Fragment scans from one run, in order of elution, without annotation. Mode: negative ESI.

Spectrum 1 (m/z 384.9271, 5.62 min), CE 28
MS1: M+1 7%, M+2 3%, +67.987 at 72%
strong (>30%): 112.9819
weak (<5%): 113.9653 113.9851 114.9861

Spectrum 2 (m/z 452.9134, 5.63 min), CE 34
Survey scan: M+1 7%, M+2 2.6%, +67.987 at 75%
strong (>30%): 112.9817
weak (<5%): 113.9850 180.9666

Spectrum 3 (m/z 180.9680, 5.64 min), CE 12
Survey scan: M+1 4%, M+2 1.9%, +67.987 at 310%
strong (>30%): 101.0205 112.9812 116.9919 124.0110 154.9838 162.0039
medium (5-30%): 117.0505

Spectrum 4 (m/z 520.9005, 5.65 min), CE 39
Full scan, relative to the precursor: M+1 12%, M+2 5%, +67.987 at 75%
strong (>30%): 112.9814
weak (<5%): 113.9834 180.9700

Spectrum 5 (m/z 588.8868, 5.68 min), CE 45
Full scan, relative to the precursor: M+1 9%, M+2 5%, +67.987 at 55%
strong (>30%): 112.9819
medium (5-30%): 180.9706
weak (<5%): 113.9828 114.9878 393.3274

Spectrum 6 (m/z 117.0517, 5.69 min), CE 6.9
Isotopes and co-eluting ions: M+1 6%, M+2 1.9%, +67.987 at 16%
strong (>30%): 117.0499

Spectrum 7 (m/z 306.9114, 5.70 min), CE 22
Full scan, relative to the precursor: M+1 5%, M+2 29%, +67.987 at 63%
strong (>30%): 102.9538 104.9496
medium (5-30%): 112.9801
weak (<5%): 100.0382 113.9743 119.0107 146.9710 154.9820 166.0376 170.9364 216.9949 236.0274 251.1039 253.1274

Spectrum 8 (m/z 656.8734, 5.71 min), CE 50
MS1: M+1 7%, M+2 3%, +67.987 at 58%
strong (>30%): 112.9819
weak (<5%): 113.9843 114.9804 117.0512 180.9687 195.9617 244.9681 247.9870

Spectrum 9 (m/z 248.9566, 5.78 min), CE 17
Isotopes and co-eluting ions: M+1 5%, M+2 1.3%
strong (>30%): 112.9814
medium (5-30%): 113.9823 130.9851 157.0021

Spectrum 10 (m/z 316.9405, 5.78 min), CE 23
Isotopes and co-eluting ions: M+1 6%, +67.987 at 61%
strong (>30%): 112.9817
weak (<5%): 113.1247 113.9633 113.9837 114.9841 166.9946 174.1838 238.9880

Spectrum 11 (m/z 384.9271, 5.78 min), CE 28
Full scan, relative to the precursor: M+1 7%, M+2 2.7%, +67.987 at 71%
strong (>30%): 112.9819
weak (<5%): 113.0664 113.9835 114.9846 242.0760 256.0052 259.9592 372.7194

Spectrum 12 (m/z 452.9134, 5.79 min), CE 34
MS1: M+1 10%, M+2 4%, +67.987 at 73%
strong (>30%): 112.9817
weak (<5%): 113.9744 113.9856 180.9674 254.9984 274.0513

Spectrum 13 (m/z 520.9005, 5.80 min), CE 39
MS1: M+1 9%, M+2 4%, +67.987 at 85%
strong (>30%): 112.9814
weak (<5%): 113.9851 432.9598 472.9688

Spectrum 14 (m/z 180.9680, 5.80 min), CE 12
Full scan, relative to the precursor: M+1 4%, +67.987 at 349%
strong (>30%): 112.9841 117.0522
medium (5-30%): 159.3245

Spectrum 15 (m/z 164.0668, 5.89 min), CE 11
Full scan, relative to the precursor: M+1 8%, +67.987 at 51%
strong (>30%): 103.0518 104.0559 113.0587 116.9751 147.0409 164.0645
medium (5-30%): 122.0298
weak (<5%): 103.0741

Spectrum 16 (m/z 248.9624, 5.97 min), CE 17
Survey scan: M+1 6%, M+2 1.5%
strong (>30%): 248.9663
medium (5-30%): 112.9703 112.9795 184.9813
weak (<5%): 105.0271 113.0221 116.9827 119.0100 163.0179 200.9923 210.0004 210.9968 220.9940

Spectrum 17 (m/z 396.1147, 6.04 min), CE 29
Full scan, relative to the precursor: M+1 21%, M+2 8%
strong (>30%): 114.0342 192.0726
medium (5-30%): 101.0216 105.0252 120.0415 121.0727 133.0252 144.0421 148.0368 165.0618 205.0554 207.0697 224.0965 269.0866

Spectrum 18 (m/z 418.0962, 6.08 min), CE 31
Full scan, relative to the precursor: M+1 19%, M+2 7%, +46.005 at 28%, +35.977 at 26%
strong (>30%): 101.0025 120.0413 141.0103 143.0396 185.0249 188.0253 189.0350 192.0726 247.0779 269.0882 308.0944
medium (5-30%): 144.0312 192.0504 205.0555

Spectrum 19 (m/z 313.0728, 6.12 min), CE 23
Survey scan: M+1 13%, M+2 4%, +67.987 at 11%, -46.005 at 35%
strong (>30%): 116.0305 116.0453 203.0773 245.0867 246.0905 267.0695
medium (5-30%): 117.0472 130.0630 184.0722 186.0525 201.0991 204.0795 224.0593 246.0497

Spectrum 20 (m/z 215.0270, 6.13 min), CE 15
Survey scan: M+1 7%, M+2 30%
strong (>30%): 100.0355 101.0200 108.9895 113.0140 119.0134 123.0049 131.0766 153.0565 176.9844 179.0518 203.1016 215.0278
medium (5-30%): 167.0166 175.0435

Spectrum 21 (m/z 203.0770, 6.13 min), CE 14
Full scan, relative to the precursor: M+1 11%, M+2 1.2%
strong (>30%): 111.0048
medium (5-30%): 103.0352 116.0463 127.0155 128.0488 130.0622 142.0545 143.0308 145.0106 158.0567
weak (<5%): 121.0060 176.1008

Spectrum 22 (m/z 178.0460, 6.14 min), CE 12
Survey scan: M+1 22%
strong (>30%): 112.9789 130.0544 134.0594 138.9657 159.8856 160.9705 178.0466

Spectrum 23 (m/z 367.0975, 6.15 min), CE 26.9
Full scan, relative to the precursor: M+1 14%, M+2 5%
strong (>30%): 113.0206 127.0157 145.0277 157.0259 187.0357 247.0555 367.0966
medium (5-30%): 101.0211 114.0249 115.0163 169.0273 217.0465 277.0692 307.0787

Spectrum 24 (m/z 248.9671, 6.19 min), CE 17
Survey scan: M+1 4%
strong (>30%): 248.9667
weak (<5%): 111.0062 112.9767 120.0417 144.0194 150.0474 158.9824 161.0677 189.9908 190.0413 194.0340 200.9938 230.9925 232.0468

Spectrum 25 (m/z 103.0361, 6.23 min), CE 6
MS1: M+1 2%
strong (>30%): 103.0341

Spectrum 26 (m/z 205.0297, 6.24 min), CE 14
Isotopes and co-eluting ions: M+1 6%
strong (>30%): 111.0058
medium (5-30%): 100.9990 106.0112 110.9899 113.0235 114.0116 125.0173 127.0135 146.0780 162.0506 169.0210 176.0358 187.0335
weak (<5%): 149.0425

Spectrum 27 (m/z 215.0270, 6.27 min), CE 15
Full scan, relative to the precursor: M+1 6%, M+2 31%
strong (>30%): 129.0320 156.9855
medium (5-30%): 101.0235 119.0104 129.0041 130.0305 131.0376 179.0518
weak (<5%): 153.0651

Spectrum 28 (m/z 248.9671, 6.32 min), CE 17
strong (>30%): 248.9661
medium (5-30%): 217.9777
weak (<5%): 108.0500 116.0695 119.0138 124.9783 140.9884 172.0261 179.0032 182.0790 186.9839 192.0062 205.0012 207.1605

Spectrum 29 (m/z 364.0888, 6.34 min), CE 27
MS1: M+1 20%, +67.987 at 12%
strong (>30%): 113.0202 127.0168 157.0264 187.0366
medium (5-30%): 101.0202 115.0169 125.0208 126.0197 145.0262 156.0303 186.0390 217.0461 247.0555 307.0772

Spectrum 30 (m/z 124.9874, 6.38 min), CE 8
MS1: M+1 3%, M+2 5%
strong (>30%): 124.9865

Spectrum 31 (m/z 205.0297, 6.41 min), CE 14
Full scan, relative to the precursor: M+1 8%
strong (>30%): 111.0049
medium (5-30%): 100.0468 112.0054 143.0290
weak (<5%): 115.0288 144.0307 145.0063 145.0399 148.9793 189.0129

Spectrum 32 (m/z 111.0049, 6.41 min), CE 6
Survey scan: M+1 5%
strong (>30%): 111.0061

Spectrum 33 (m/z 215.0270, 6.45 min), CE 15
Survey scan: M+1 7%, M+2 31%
strong (>30%): 118.9873 119.0138 129.0356 166.8502 168.9708 201.8227
medium (5-30%): 178.8947

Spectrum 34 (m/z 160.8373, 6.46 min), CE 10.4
strong (>30%): 118.0228 160.8339
medium (5-30%): 104.0237 104.0386 121.0502 135.0410 145.8865

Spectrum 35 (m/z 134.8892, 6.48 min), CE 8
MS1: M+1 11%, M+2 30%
strong (>30%): 100.9201 134.8912
medium (5-30%): 100.9019
weak (<5%): 101.9144 110.9319

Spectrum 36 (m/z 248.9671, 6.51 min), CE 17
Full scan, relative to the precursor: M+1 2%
strong (>30%): 248.9665
weak (<5%): 119.0138 124.0029 128.9918 132.9893 142.9258 148.0367 149.0170 177.8360 178.9773 190.0096 212.8569 221.9906 228.9837

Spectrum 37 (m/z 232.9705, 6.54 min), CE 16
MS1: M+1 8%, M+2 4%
strong (>30%): 109.0255 153.0143
medium (5-30%): 108.0152 110.0292 146.0199 154.0182
weak (<5%): 125.8710 153.0525 166.8592 188.0276 194.9809 217.8556 219.9975 232.9714

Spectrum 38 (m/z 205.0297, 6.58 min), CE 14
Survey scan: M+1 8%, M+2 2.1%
strong (>30%): 111.0045
medium (5-30%): 112.0094 143.0320
weak (<5%): 101.0410 113.0112 135.0030 144.0227 154.9924 189.9908

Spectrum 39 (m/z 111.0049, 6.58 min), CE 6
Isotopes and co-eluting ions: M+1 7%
strong (>30%): 109.0368 111.0062

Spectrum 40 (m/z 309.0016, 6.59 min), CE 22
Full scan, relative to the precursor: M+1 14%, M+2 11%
strong (>30%): 111.0050 169.0088
medium (5-30%): 120.9733 122.9671 138.9800 143.0129 143.0287 153.9817 160.8915 168.9827 182.9681 183.0209 199.1159 308.9989

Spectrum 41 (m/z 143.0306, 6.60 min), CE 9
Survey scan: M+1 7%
strong (>30%): 101.0200 101.0549 104.9778 112.5770

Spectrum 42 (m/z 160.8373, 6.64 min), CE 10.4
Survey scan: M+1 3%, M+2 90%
strong (>30%): 118.0169 160.8368
medium (5-30%): 105.0133 119.0101 119.0480 132.0272 147.1612

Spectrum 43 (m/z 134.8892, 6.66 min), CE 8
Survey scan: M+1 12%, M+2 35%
strong (>30%): 100.9210 134.8892
medium (5-30%): 101.9214
weak (<5%): 118.8923

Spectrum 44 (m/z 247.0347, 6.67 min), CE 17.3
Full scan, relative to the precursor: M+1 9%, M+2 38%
strong (>30%): 117.0279 119.0137 119.0481 132.9862 158.0212 180.9860 202.0402 204.9676 228.9860
medium (5-30%): 119.0328 154.8712 158.9886 162.8357 205.0306

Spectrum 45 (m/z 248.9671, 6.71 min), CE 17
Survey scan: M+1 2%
strong (>30%): 248.9668
weak (<5%): 111.0018 115.1559 119.0139 136.9965 138.0161 138.9821 141.8666 153.0513 164.0644 181.0655 184.8710 224.0939 231.0725

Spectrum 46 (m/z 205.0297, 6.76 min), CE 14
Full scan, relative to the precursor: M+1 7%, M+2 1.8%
strong (>30%): 111.0038
medium (5-30%): 112.0093 143.0269 144.0354 172.9944
weak (<5%): 113.0100 140.0001 146.0775 151.8605 161.0368

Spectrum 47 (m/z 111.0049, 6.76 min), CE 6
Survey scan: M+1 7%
strong (>30%): 111.0058
medium (5-30%): 107.5764

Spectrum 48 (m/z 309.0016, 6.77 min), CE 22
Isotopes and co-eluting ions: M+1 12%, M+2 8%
strong (>30%): 111.0051 169.0058
medium (5-30%): 112.0091 120.9719 122.9708 138.9841 139.9814 143.0320 170.0099 194.0340 202.9999 248.0783
weak (<5%): 113.0100 136.9859

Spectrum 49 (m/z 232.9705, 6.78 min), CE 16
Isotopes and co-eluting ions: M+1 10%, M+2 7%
strong (>30%): 109.0247 153.0145
medium (5-30%): 108.0171 110.0283 146.0182 147.0052 154.0163
weak (<5%): 106.0255 110.0171 142.9341 142.9930 147.0190 166.8592 178.8537

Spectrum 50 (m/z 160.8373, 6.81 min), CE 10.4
strong (>30%): 118.0255 160.8374
medium (5-30%): 107.0822 111.9685 119.0138 123.8908 145.8798 147.9988

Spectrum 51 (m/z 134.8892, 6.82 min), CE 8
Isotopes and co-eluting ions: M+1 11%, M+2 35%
strong (>30%): 134.8893
medium (5-30%): 100.9229 101.9216 108.0177 115.0176
weak (<5%): 100.0668 100.0807 101.9987

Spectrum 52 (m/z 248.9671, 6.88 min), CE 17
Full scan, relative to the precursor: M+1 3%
strong (>30%): 248.9668
weak (<5%): 106.8985 108.0138 111.0052 145.0399 162.0148 171.9983 175.9991 177.0259 190.0387 190.0772 192.0005 231.0029

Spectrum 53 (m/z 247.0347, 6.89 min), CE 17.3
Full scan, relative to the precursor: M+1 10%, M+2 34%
strong (>30%): 111.0030 113.0621 158.0340 165.0609 192.9489 200.9923
medium (5-30%): 111.1518 117.0091 120.9629 157.0104 159.0326 161.0056 175.0351 204.0308

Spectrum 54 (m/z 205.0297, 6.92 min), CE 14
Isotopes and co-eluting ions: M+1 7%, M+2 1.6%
strong (>30%): 111.0050
medium (5-30%): 112.0069 169.8593
weak (<5%): 101.0207 113.0097 130.9971 143.0306 144.0316 160.8322 177.0724

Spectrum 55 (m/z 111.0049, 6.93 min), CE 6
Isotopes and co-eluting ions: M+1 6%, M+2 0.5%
strong (>30%): 111.0067
medium (5-30%): 110.9870

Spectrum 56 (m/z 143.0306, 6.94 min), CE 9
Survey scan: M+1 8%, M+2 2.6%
strong (>30%): 111.0086 119.0133

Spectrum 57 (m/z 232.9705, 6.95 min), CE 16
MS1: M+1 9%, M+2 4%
strong (>30%): 109.0253 153.0141
medium (5-30%): 110.0283 146.0190 154.0202 155.0108
weak (<5%): 100.9465 108.0211 120.0226 147.0021 192.1141 198.8928 206.9798 214.9040

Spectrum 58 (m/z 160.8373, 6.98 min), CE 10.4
strong (>30%): 160.8355
medium (5-30%): 118.0261

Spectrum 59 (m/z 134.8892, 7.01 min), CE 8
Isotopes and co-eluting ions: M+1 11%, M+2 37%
strong (>30%): 134.8893
weak (<5%): 100.9170

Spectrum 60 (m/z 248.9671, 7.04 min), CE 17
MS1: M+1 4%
strong (>30%): 248.9672
weak (<5%): 111.0042 125.0601 128.9764 146.0591 147.9264 152.0289 163.0795 176.9983 180.8552 185.0700 191.9969 210.0115 217.9827

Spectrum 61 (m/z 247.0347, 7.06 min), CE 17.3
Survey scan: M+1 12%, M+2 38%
strong (>30%): 111.0032 175.0350
medium (5-30%): 119.0143 132.9893 163.9306 175.0995 191.9924 195.0303 199.0721 199.9275 202.9817 213.0398
weak (<5%): 219.9767 231.9834

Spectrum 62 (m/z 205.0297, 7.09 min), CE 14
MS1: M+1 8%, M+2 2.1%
strong (>30%): 111.0046
medium (5-30%): 112.0094 143.0299 145.0901
weak (<5%): 115.0366 128.9883 145.0114 154.9982

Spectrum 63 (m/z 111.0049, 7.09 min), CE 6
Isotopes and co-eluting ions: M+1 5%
strong (>30%): 111.0052
medium (5-30%): 110.8954

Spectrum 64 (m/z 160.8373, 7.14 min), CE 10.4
strong (>30%): 118.0249 160.8380
medium (5-30%): 104.0377 107.0042 118.0018

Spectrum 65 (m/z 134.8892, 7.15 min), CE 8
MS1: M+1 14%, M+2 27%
strong (>30%): 100.9208 134.8885
medium (5-30%): 100.1121
weak (<5%): 118.9005

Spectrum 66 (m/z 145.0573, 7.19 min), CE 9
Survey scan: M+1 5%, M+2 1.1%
strong (>30%): 101.0625 109.0358 110.0391 127.0455 128.0449
medium (5-30%): 101.0780 129.0296 129.0532

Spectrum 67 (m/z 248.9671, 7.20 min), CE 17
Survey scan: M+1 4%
strong (>30%): 248.9669
weak (<5%): 111.0026 119.0138 135.0282 137.0031 148.0676 158.0417 162.9964 178.8457 191.9887 230.9872

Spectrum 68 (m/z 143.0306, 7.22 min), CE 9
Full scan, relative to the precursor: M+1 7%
strong (>30%): 109.0369 127.0466 128.0306
medium (5-30%): 101.0674
weak (<5%): 102.0480

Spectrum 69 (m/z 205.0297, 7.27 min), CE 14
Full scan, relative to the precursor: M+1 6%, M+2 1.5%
strong (>30%): 111.0042
medium (5-30%): 100.0458 111.9962 112.0058 115.0376 143.0293
weak (<5%): 129.0000 135.9935 145.0064

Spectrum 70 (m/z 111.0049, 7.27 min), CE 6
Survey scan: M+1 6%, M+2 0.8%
strong (>30%): 110.9988

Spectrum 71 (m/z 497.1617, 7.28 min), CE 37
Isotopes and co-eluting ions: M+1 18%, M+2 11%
strong (>30%): 237.0853
medium (5-30%): 238.0865 239.0794
weak (<5%): 106.9756 182.9919 239.0394

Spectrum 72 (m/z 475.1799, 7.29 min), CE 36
strong (>30%): 237.0853
medium (5-30%): 238.0878
weak (<5%): 106.9752 239.0808

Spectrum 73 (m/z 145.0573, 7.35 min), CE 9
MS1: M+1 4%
strong (>30%): 109.0339 127.0462 129.0119 145.0574
medium (5-30%): 102.0761 117.0355

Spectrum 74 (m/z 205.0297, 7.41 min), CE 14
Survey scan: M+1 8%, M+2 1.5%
strong (>30%): 111.0045
medium (5-30%): 100.0459 101.0412 112.0096 131.9946 143.0304
weak (<5%): 110.9723 115.0364 144.0437 159.0018 162.0189 178.8794 189.0225

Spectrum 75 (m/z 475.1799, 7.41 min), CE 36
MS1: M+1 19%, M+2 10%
strong (>30%): 237.0854
medium (5-30%): 238.0858
weak (<5%): 106.9747 239.0828

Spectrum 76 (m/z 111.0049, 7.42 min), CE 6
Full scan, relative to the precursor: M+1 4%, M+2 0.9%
strong (>30%): 111.0048

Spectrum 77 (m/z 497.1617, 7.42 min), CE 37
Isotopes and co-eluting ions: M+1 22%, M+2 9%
strong (>30%): 237.0851
medium (5-30%): 238.0879
weak (<5%): 239.0812

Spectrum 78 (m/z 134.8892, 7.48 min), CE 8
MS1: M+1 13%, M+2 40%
strong (>30%): 100.9231 134.8890
medium (5-30%): 118.8929
weak (<5%): 100.0912

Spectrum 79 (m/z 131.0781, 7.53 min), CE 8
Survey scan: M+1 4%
strong (>30%): 115.9159 131.0788
medium (5-30%): 104.0589 107.0299 114.0079 114.9831

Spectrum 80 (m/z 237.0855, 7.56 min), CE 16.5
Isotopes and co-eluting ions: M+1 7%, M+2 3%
strong (>30%): 237.0857
medium (5-30%): 106.9759
weak (<5%): 163.0268 165.0247 166.8627 178.0512 191.0055 193.0503 207.0737

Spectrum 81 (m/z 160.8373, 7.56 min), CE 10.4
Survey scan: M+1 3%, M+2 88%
strong (>30%): 160.8374
medium (5-30%): 119.0062 120.0386 134.9659
weak (<5%): 101.0200

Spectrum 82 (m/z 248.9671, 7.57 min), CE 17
strong (>30%): 248.9646
medium (5-30%): 144.0394
weak (<5%): 111.0053 112.0017 145.0244 149.9024 160.9977 161.9571 167.0824 177.0539 178.9772 203.0710 204.9991

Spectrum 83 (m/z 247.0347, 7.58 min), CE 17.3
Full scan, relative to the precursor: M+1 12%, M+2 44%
strong (>30%): 116.9865 122.9945 128.9883 142.0197 160.8428 162.0192 180.0702 198.9982 219.9671 226.9881 229.9099 230.9955 232.0574
medium (5-30%): 124.0226

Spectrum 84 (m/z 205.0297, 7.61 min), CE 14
strong (>30%): 111.0045
medium (5-30%): 112.0070 172.9959
weak (<5%): 105.0310 125.8559 133.0217 143.0234 154.9924 170.8443 172.0352

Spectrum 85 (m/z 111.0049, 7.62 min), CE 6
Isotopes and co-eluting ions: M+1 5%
strong (>30%): 110.9986

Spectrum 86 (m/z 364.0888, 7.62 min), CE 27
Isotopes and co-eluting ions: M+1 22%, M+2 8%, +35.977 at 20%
strong (>30%): 129.0089 206.0210
medium (5-30%): 105.0238 111.0053 125.8682 133.0226 146.0573 147.9323 172.0350 177.9352 205.9797 207.0225 223.0458 328.0824

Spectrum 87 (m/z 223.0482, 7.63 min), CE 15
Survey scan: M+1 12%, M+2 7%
strong (>30%): 105.0312 119.0063 129.0088 130.0118 133.0243 168.8552 205.8235
medium (5-30%): 119.0328 120.0421 132.0093 168.8235 185.8622 198.0133 204.8249

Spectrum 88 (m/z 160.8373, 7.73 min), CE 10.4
strong (>30%): 118.0246 160.8385
medium (5-30%): 106.0183 119.0100 147.0260
weak (<5%): 118.0472 132.1273

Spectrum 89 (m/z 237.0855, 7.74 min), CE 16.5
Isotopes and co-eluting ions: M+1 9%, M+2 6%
strong (>30%): 237.0849
medium (5-30%): 106.9775 195.0492 218.8941
weak (<5%): 108.9931 138.9821 161.9009 163.0268 181.0951 182.0367 190.0340 193.0756 201.7879 202.0410

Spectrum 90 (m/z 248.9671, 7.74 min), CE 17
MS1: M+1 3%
strong (>30%): 248.9663
weak (<5%): 109.0191 110.9964 119.0116 147.9943 162.0125 164.9854 177.8331 189.8229 190.9791 198.9833 222.0585

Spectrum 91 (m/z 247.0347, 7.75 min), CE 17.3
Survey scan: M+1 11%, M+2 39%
strong (>30%): 118.0238 124.0344 149.1573 175.0266 210.9673 219.0172
medium (5-30%): 114.9430 119.0125 127.0108 161.0188 170.9841 174.0092 203.2149 232.9654

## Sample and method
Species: Homo sapiens
Mass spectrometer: Agilent 6550 QTOF
Study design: Case-control metabolomics of follicular fluid from women undergoing IVF, comparing women with unexplained infertility to controls whose male partners had abnormal semen parameters. Samples were analysed by HILIC and reversed-phase LC-MS/MS in positive and negative modes.
Material: follicular fluid
Method: HILIC negative mode
Sample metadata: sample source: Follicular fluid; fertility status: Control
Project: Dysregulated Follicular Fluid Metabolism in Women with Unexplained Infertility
